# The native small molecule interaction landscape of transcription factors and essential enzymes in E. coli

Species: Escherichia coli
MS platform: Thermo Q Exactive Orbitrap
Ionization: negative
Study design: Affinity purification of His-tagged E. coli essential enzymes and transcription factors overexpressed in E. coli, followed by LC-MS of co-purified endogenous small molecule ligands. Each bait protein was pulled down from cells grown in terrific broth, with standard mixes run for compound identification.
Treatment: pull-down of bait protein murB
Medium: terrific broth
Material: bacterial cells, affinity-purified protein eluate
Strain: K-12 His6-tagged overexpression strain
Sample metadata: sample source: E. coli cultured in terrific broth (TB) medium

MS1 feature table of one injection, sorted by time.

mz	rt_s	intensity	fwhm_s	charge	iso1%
111.019	452	4.0e4	25	-	-
708.455	454	1.0e5	5	-	-
468.243	454	7.7e4	5	-	-
499.149	454	6.5e4	5	-	-
365.175	454	5.3e4	5	-	-
297.279	455	6.7e4	6	-	-
375.024	455	6.4e4	25	-	-
169.122	455	4.4e4	8	-	-
253.217	455	3.7e4	17	-	-
245.030	455	3.4e4	10	-	-
317.036	455	3.3e4	11	-	-
133.065	456	1.0e5	5	-	-
164.060	456	6.4e4	13	-	-
401.181	456	4.0e4	19	-	-
237.113	457	3.3e4	20	-	-
163.039	458	3.4e4	8	-	-
439.125	460	6.6e4	6	-	-
136.039	460	3.6e4	29	-	-
439.379	461	1.1e5	7	-	-
470.261	461	1.0e5	32	-	-
341.179	461	5.2e4	6	-	-
177.091	461	4.1e4	82	-	-
391.197	461	3.2e4	7	-	-
509.420	462	5.2e4	12	-	-
155.946	462	3.4e4	10	-	-
249.149	463	3.2e4	10	-	-
209.081	463	3.2e4	10	-	-
252.058	466	1.2e5	6	-	-
253.056	466	1.0e5	6	-	-
203.146	466	3.9e4	14	-	-
353.215	468	1.2e5	6	-	-
247.009	468	7.1e4	62	-	-
498.256	468	6.6e4	10	-	-
435.260	468	6.2e4	51	-	-
247.082	468	6.0e4	53	-	-
174.076	468	5.9e4	226	-	-
475.178	468	5.9e4	19	-	-
405.213	468	5.2e4	50	-	-
196.061	468	4.9e4	48	-	-
231.050	468	4.8e4	43	-	-
295.118	468	4.7e4	20	-	-
471.261	468	4.7e4	23	-	-
167.033	468	4.4e4	28	-	-
145.013	468	3.9e4	7	-	-
247.173	468	3.9e4	17	-	-
379.252	469	1.1e5	5	-	-
335.171	469	9.1e4	74	-	-
261.189	469	4.7e4	23	-	-
158.045	469	4.3e4	90	-	-
305.124	470	5.8e4	63	-	-
341.123	470	5.6e4	32	-	-
230.945	470	5.2e4	41	-	-
364.270	472	1.2e5	12	-	-
241.056	472	8.0e4	8	-	-
200.055	472	7.2e4	65	-	-
293.124	472	5.6e4	55	-	-
261.098	472	5.2e4	81	-	-
201.039	472	5.1e4	28	-	-
144.054	472	4.9e4	28	-	-
194.045	472	4.4e4	13	-	-
551.176	472	4.3e4	30	-	-
166.039	473	1.2e5	8	-	-
240.058	473	8.9e4	8	-	-
167.037	473	7.4e4	7	-	-
225.025	473	5.4e4	10	-	-
184.983	473	5.3e4	5	-	-
289.093	473	4.4e4	11	-	-
125.899	474	1.2e5	12	-	-
405.250	474	1.2e5	28	-	-
345.246	474	7.8e4	37	-	-
158.126	474	5.3e4	30	-	-
183.138	474	3.9e4	7	-	-
399.238	475	4.6e4	22	-	-
319.140	475	4.4e4	43	-	-
246.106	475	3.7e4	5	-	-
283.082	476	4.0e4	14	-	-
219.087	478	6.6e4	117	-	-
189.076	478	5.8e4	57	-	-
210.076	478	5.3e4	91	-	-
319.176	478	4.6e4	10	-	-
177.091	478	4.1e4	13	-	-
272.122	478	3.9e4	6	-	-
125.899	479	1.0e5	12	-	-
389.076	479	7.8e4	22	-	-
244.997	479	7.7e4	28	-	-
493.425	479	7.4e4	6	-	-
202.071	479	6.5e4	106	-	-
237.113	479	4.9e4	20	-	-
245.139	479	4.6e4	7	-	-
363.202	479	4.4e4	11	-	-
353.160	479	4.3e4	7	-	-
125.096	479	4.3e4	98	-	-
397.186	479	4.2e4	18	-	-
229.127	479	3.7e4	8	-	-
235.133	480	8.0e4	5	-	-
209.081	480	4.5e4	11	-	-
169.122	480	4.3e4	13	-	-
225.025	481	7.2e4	5	-	-
375.166	481	4.6e4	26	-	-
172.060	481	4.6e4	111	-	-
173.117	481	4.2e4	28	-	-
227.055	481	3.8e4	18	-	-
481.425	482	1.0e5	8	-	-
224.027	482	9.2e4	10	-	-
317.037	482	6.9e4	22	-	-
461.257	482	4.0e4	14	-	-
295.118	482	3.6e4	7	-	-
369.301	484	6.2e4	6	-	-
232.924	485	5.3e4	15	-	-
495.441	486	5.5e4	6	-	-
274.137	486	4.0e4	7	-	-
159.101	486	3.7e4	8	-	-
449.043	486	3.6e4	11	-	-
551.467	487	6.5e4	12	-	-
269.175	487	3.7e4	11	-	-
241.180	488	4.9e4	16	-	-
163.039	488	3.6e4	10	-	-
191.107	490	7.3e4	77	-	-
196.884	490	4.3e4	17	-	-
383.244	490	3.8e4	12	-	-
220.146	491	9.5e4	15	-	-
197.117	491	5.5e4	43	-	-
179.070	491	4.9e4	162	-	-
125.899	492	5.8e4	5	-	-
138.018	492	4.9e4	107	-	-
345.191	492	3.8e4	8	-	-
373.045	493	1.2e5	7	-	-
299.258	493	6.1e4	8	-	-
170.118	493	5.5e4	31	-	-
158.045	493	4.2e4	6	-	-
183.138	493	3.9e4	10	-	-
154.050	494	4.4e4	335	-	-
391.198	494	4.1e4	7	-	-
461.258	496	5.2e4	7	-	-
309.170	496	4.3e4	14	-	-
541.249	497	4.6e4	8	-	-
332.287	498	1.1e5	28	-	-
125.899	498	6.4e4	15	-	-
467.250	498	6.4e4	14	-	-
275.204	498	5.8e4	25	-	-
484.262	498	5.6e4	9	-	-
601.395	499	1.2e5	5	-	-
373.150	499	5.9e4	17	-	-
171.084	499	5.0e4	99	-	-
469.316	500	1.2e5	5	-	-
136.039	500	4.7e4	11	-	-
371.207	501	7.3e4	41	-	-
399.202	501	7.3e4	39	-	-
523.472	503	8.7e4	9	-	-
413.217	503	7.0e4	44	-	-
271.154	503	6.7e4	40	-	-
359.207	503	6.1e4	75	-	-
353.160	503	5.9e4	21	-	-
231.123	503	5.3e4	17	-	-
343.303	504	1.1e5	39	-	-
311.223	504	7.1e4	39	-	-
341.251	505	7.0e4	52	-	-
285.171	505	6.2e4	46	-	-
199.133	506	9.4e4	445	-	-
355.340	508	1.0e5	28	-	-
409.261	512	1.3e5	27	-	-
333.273	512	1.3e5	28	-	-
355.176	512	1.2e5	90	-	-
421.281	512	1.2e5	33	-	-
178.843	512	1.1e5	10	-	-
461.258	512	9.0e4	10	-	-
407.229	512	8.2e4	14	-	-
155.946	512	7.1e4	9	-	-
450.222	512	6.6e4	12	-	-
387.166	514	8.6e4	28	-	-
189.076	514	8.0e4	18	-	-
525.219	518	1.3e5	21	-	-
228.087	518	1.2e5	27	-	-
243.051	518	1.2e5	21	-	-
315.181	518	9.7e4	40	-	-
747.437	518	9.5e4	9	-	-
226.072	518	7.7e4	10	-	-
154.050	518	7.5e4	14	-	-
359.298	519	9.5e4	28	-	-
261.134	520	1.2e5	88	-	-
313.078	520	1.1e5	23	-	-
172.097	520	1.0e5	10	-	-
611.310	520	9.7e4	8	-	-
327.108	520	9.5e4	15	-	-
341.124	520	9.2e4	29	-	-
431.228	520	9.2e4	30	-	-
151.987	520	9.0e4	24	-	-
138.969	520	8.9e4	13	-	-
173.956	520	8.9e4	14	-	-
244.997	520	7.9e4	15	-	-
715.591	521	1.3e5	41	-	-
357.319	521	1.3e5	44	-	-
374.272	521	1.1e5	21	-	-
477.289	521	1.1e5	26	-	-
401.254	521	1.1e5	30	-	-
210.076	521	1.0e5	30	-	-
544.299	521	1.0e5	9	-	-
415.233	521	1.0e5	34	-	-
429.212	521	9.9e4	34	-	-
482.304	521	9.7e4	14	-	-
